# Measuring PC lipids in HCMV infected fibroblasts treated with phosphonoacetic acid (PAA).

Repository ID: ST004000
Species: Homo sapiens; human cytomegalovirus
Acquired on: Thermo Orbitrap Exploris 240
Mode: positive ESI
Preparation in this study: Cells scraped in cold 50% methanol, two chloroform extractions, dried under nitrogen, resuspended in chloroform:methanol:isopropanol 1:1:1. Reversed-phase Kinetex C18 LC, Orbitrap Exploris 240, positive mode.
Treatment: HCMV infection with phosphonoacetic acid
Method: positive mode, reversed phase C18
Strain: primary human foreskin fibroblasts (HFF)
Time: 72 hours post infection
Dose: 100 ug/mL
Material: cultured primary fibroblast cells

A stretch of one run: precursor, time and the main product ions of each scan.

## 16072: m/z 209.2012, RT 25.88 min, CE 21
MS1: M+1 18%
57.0004 : 23 / 63.9498 : 20 / 149.0231 : 23 / 163.0600 : 20 / 202.0777 : 157 / 203.0830 : 23 / 209.2012 : 1000

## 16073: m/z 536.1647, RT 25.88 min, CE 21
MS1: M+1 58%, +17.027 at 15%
202.0778 : 1000 / 244.1707 : 127 / 299.0612 : 252 / 367.0744 : 137 / 384.1272 : 152 / 387.3528 : 120 / 421.6816 : 121 / 443.1323 : 124 / 534.5905 : 131 / 536.1656 : 350

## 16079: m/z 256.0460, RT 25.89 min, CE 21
115.8852 : 83 / 183.8129 : 75 / 194.0090 : 586 / 202.0781 : 419 / 203.0865 : 75 / 256.0458 : 1000

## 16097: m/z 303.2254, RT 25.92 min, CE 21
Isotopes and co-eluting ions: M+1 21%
68.0313 : 369 / 102.1276 : 1000 / 119.9200 : 377 / 139.9218 : 360 / 141.0516 : 394 / 152.9054 : 338 / 238.7438 : 389

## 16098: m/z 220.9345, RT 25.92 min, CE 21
90.9767 : 1000 / 220.9351 : 260

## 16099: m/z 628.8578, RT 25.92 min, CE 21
127.9629 : 105 / 203.0856 : 1000 / 309.1609 : 103 / 426.1082 : 124 / 438.3562 : 136 / 477.0029 : 141 / 492.8846 : 133 / 569.1828 : 121

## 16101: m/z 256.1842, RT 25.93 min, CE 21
91.8741 : 16 / 140.8925 : 17 / 142.9215 : 16 / 194.0091 : 110 / 208.8618 : 16 / 215.8770 : 16 / 256.1839 : 1000

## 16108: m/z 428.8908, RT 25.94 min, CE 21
60.9044 : 334 / 72.9999 : 319 / 98.9844 : 321 / 105.9457 : 349 / 197.9085 : 326 / 341.0172 : 535 / 359.0292 : 1000

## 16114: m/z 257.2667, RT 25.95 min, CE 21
102.9753 : 70 / 107.0673 : 79 / 203.0855 : 443 / 257.2669 : 1000

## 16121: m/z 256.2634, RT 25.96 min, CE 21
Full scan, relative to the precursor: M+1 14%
90.0125 : 12 / 162.1880 : 14 / 194.0095 : 82 / 195.0122 : 15 / 203.0856 : 75 / 228.7991 : 13 / 256.2634 : 1000

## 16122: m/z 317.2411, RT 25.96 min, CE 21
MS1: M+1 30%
71.0723 : 270 / 73.0605 : 234 / 99.0487 : 271 / 102.1277 : 1000 / 148.1138 : 286

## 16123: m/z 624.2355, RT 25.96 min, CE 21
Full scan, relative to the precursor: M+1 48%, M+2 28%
81.9909 : 359 / 91.0275 : 357 / 186.0438 : 392 / 221.0843 : 635 / 239.0943 : 958 / 295.1030 : 540 / 333.7096 : 367 / 453.2202 : 397 / 624.2366 : 1000

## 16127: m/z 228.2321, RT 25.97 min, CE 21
153.0961 : 73 / 166.8323 : 60 / 203.0856 : 408 / 228.2321 : 1000

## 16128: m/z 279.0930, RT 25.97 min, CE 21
57.0700 : 178 / 75.0897 : 127 / 86.0800 : 126 / 149.0234 : 1000 / 167.0339 : 171 / 223.0740 : 111 / 251.0706 : 149 / 253.8345 : 109 / 279.0930 : 827

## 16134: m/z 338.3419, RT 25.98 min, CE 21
96.1314 : 147 / 197.9465 : 134 / 203.0856 : 746 / 210.0082 : 135 / 240.8709 : 140 / 269.2899 : 127 / 338.3421 : 1000

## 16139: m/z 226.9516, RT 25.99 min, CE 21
80.1134 : 565 / 90.9768 : 943 / 154.1588 : 1000 / 154.9399 : 500

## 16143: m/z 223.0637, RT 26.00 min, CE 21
145.9115 : 130 / 149.0234 : 260 / 197.1504 : 141 / 203.0849 : 1000 / 215.0553 : 142 / 223.0637 : 674

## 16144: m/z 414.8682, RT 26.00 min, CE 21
86.9228 : 946 / 182.1427 : 1000 / 307.1415 : 942

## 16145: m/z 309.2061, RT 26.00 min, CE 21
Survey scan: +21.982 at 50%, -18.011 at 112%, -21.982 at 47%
74.8990 : 467 / 79.9212 : 428 / 113.0614 : 425 / 205.7938 : 430 / 309.2057 : 1000

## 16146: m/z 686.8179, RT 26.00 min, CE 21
73.0470 : 530 / 90.9004 : 278 / 225.0426 : 423 / 299.2304 : 290 / 305.9554 : 313 / 335.8809 : 297 / 341.0169 : 359 / 357.0671 : 538 / 359.0281 : 457 / 360.0298 : 407 / 361.0258 : 650 / 430.0915 : 785 / 431.0875 : 1000 / 531.3042 : 302

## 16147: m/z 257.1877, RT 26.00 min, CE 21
201.8920 : 114 / 203.0856 : 965 / 212.7881 : 149 / 223.7464 : 121 / 257.1877 : 1000

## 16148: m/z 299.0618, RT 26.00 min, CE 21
54.0776 : 813 / 61.0195 : 917 / 73.8844 : 817 / 112.0587 : 1000

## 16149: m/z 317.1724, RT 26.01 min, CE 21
102.1277 : 653 / 107.9680 : 196 / 175.1994 : 197 / 203.0858 : 1000 / 295.0436 : 231 / 317.1733 : 386

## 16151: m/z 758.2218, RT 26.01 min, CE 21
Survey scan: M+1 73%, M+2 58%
149.0448 : 75 / 221.0839 : 65 / 225.0430 : 64 / 239.0950 : 60 / 281.0506 : 133 / 285.0090 : 33 / 299.0620 : 353 / 341.0168 : 29 / 355.0707 : 150 / 359.0286 : 158 / 415.0360 : 130 / 429.0899 : 132 / 503.1072 : 121 / 758.2215 : 1000

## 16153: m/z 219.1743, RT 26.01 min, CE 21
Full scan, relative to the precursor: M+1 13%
53.0046 : 54 / 56.0064 : 54 / 67.0859 : 56 / 107.1301 : 62 / 170.2147 : 58 / 219.1743 : 1000

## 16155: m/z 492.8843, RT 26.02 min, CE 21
101.8577 : 145 / 102.1276 : 787 / 106.8645 : 124 / 134.1324 : 144 / 158.9641 : 577 / 203.0851 : 1000 / 218.2564 : 171 / 245.2950 : 141 / 265.8203 : 149 / 430.8813 : 139 / 492.8830 : 258

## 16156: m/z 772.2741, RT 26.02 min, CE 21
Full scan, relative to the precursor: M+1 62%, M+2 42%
88.0799 : 522 / 89.9002 : 482 / 99.0252 : 448 / 107.8690 : 538 / 115.8664 : 537 / 124.0266 : 533 / 135.9731 : 540 / 220.0549 : 503 / 282.2173 : 477 / 432.3835 : 507 / 435.4427 : 502 / 772.2726 : 1000

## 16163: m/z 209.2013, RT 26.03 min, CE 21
56.0680 : 22 / 57.0380 : 21 / 89.8731 : 25 / 92.0807 : 24 / 169.9315 : 21 / 209.2012 : 1000

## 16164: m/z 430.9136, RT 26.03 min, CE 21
98.9844 : 350 / 102.1149 : 178 / 109.0322 : 175 / 158.9641 : 453 / 203.0849 : 1000 / 210.2531 : 175 / 262.8488 : 210 / 312.3012 : 160 / 365.4276 : 171

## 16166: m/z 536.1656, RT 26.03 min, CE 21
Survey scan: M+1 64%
91.0432 : 124 / 203.0857 : 1000 / 281.0513 : 159 / 299.0610 : 210 / 415.0392 : 141 / 423.4799 : 139 / 536.1656 : 391

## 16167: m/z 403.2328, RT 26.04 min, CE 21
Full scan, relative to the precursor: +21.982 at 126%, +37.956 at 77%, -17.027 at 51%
50.2106 : 554 / 65.6596 : 577 / 68.2488 : 516 / 84.5662 : 738 / 86.0890 : 626 / 106.2542 : 616 / 127.6161 : 577 / 135.4503 : 607 / 156.2077 : 554 / 174.7807 : 593 / 175.9670 : 620 / 202.0900 : 1000

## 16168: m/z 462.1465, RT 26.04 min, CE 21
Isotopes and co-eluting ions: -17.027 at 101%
56.9939 : 267 / 93.1062 : 229 / 109.9855 : 281 / 203.0851 : 1000 / 445.2766 : 248

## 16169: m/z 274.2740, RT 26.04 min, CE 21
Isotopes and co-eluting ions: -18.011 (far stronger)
51.4668 : 107 / 52.2234 : 109 / 57.4786 : 124 / 92.4292 : 128 / 110.5155 : 123 / 112.2646 : 111 / 116.3068 : 109 / 117.8044 : 109 / 154.4969 : 123 / 178.7556 : 112 / 264.6243 : 116 / 274.2740 : 1000

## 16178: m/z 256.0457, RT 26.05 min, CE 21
194.0092 : 801 / 220.1206 : 83 / 222.1500 : 84 / 256.0457 : 1000

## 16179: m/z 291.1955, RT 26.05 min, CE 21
54.0262 : 427 / 79.0091 : 377 / 81.1014 : 375 / 201.8688 : 387 / 291.1949 : 1000

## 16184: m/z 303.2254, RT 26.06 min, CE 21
102.1277 : 1000 / 108.1254 : 321 / 117.0574 : 281 / 159.2051 : 317 / 164.9389 : 277 / 198.8750 : 394

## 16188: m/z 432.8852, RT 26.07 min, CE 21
73.0083 : 673 / 75.0701 : 640 / 98.9841 : 1000 / 182.2182 : 613 / 230.8661 : 613 / 238.1626 : 747 / 315.9946 : 752 / 329.1630 : 863 / 384.7992 : 638 / 386.0390 : 623 / 394.8726 : 663

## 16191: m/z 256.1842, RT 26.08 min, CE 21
55.8943 : 16 / 91.9884 : 16 / 136.0743 : 14 / 194.0093 : 127 / 206.2622 : 18 / 222.8068 : 18 / 236.7508 : 16 / 256.1841 : 1000

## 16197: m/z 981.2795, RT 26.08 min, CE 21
125.9865 : 136 / 202.0777 : 1000 / 495.4607 : 148 / 514.9388 : 152 / 583.5531 : 167 / 981.2739 : 268

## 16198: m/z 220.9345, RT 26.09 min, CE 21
58.9136 : 211 / 90.9766 : 621 / 202.0778 : 1000 / 203.0834 : 233

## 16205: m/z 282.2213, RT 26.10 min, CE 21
90.9767 : 207 / 102.9184 : 185 / 114.9355 : 172 / 126.0330 : 184 / 179.0566 : 168 / 202.0779 : 1000 / 204.0559 : 177 / 282.2220 : 818

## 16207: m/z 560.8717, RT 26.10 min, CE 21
98.0762 : 200 / 117.0869 : 185 / 158.9645 : 274 / 177.9155 : 193 / 179.8938 : 208 / 190.8917 : 184 / 202.0781 : 1000 / 203.0848 : 186 / 203.7818 : 186 / 344.7388 : 193 / 357.0522 : 193 / 424.8990 : 371

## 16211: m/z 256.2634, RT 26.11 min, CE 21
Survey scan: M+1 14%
66.0067 : 13 / 73.9053 : 11 / 77.0312 : 11 / 194.0090 : 108 / 195.0118 : 11 / 197.2401 : 11 / 221.2453 : 12 / 228.1600 : 11 / 256.2631 : 1000

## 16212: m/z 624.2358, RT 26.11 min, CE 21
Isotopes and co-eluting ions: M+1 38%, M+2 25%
133.0228 : 182 / 202.0770 : 1000 / 221.0845 : 242 / 223.9851 : 180 / 225.0434 : 247 / 239.0950 : 238 / 295.1016 : 235 / 305.9656 : 195 / 530.5899 : 192 / 624.2375 : 482

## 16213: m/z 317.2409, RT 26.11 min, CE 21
102.1276 : 858 / 202.0777 : 1000 / 203.0820 : 244 / 249.7925 : 220 / 299.0558 : 257

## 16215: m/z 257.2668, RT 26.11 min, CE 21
101.9596 : 63 / 104.9464 : 63 / 135.0215 : 63 / 198.1308 : 57 / 202.0775 : 446 / 203.0864 : 62 / 257.2667 : 1000

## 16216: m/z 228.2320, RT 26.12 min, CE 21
202.0776 : 250 / 203.0853 : 65 / 228.2319 : 1000

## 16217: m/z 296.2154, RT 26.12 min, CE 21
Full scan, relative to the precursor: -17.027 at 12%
90.9769 : 73 / 125.1072 : 182 / 145.9747 : 51 / 202.0774 : 412 / 207.1855 : 406 / 268.2794 : 53 / 296.2152 : 1000

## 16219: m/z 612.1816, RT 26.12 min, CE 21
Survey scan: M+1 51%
147.8692 : 225 / 160.9505 : 236 / 202.0776 : 1000 / 463.2524 : 220

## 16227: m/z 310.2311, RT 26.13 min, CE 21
74.8759 : 176 / 76.1049 : 180 / 125.1074 : 230 / 201.0266 : 187 / 203.0851 : 1000 / 207.1859 : 460 / 310.2316 : 620

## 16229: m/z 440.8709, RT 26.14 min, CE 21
51.0060 : 983 / 53.0766 : 950 / 180.0062 : 994 / 269.3086 : 1000

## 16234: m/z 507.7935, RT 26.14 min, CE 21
66.4961 : 816 / 84.6802 : 962 / 104.6357 : 812 / 112.6288 : 830 / 174.7168 : 863 / 188.4987 : 1000 / 206.2570 : 889 / 206.9683 : 848 / 207.7482 : 807 / 248.9360 : 984 / 410.5793 : 946

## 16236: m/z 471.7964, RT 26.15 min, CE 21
259.3049 : 983 / 271.8267 : 1000 / 378.0861 : 965 / 423.8743 : 961 / 452.1702 : 903

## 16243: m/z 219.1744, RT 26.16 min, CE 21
68.0423 : 48 / 133.0619 : 58 / 133.1776 : 48 / 219.1744 : 1000

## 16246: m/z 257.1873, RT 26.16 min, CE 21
188.0052 : 110 / 257.1877 : 1000

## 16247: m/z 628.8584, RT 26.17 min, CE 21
79.0377 : 215 / 128.1547 : 237 / 168.9519 : 210 / 187.7902 : 226 / 192.8497 : 246 / 203.0853 : 1000 / 234.0486 : 210 / 404.8361 : 234 / 494.9716 : 240

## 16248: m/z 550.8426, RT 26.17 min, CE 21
117.0299 : 158 / 203.0859 : 1000 / 268.7813 : 157 / 366.9217 : 164 / 376.3926 : 159

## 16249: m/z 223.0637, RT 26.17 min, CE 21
113.8931 : 142 / 149.0235 : 276 / 203.0853 : 1000 / 218.8860 : 145 / 223.0636 : 884

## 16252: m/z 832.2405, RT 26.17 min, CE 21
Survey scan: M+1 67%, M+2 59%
114.0028 : 72 / 142.0511 : 64 / 221.0844 : 126 / 263.9710 : 67 / 281.0515 : 167 / 299.0618 : 229 / 300.2659 : 61 / 355.0699 : 621 / 359.0294 : 80 / 415.0365 : 79 / 435.7432 : 64 / 503.1075 : 77 / 832.2401 : 1000

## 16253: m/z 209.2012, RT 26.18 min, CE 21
56.0354 : 24 / 131.1238 : 18 / 138.0029 : 20 / 149.0237 : 19 / 202.0656 : 30 / 209.2011 : 1000
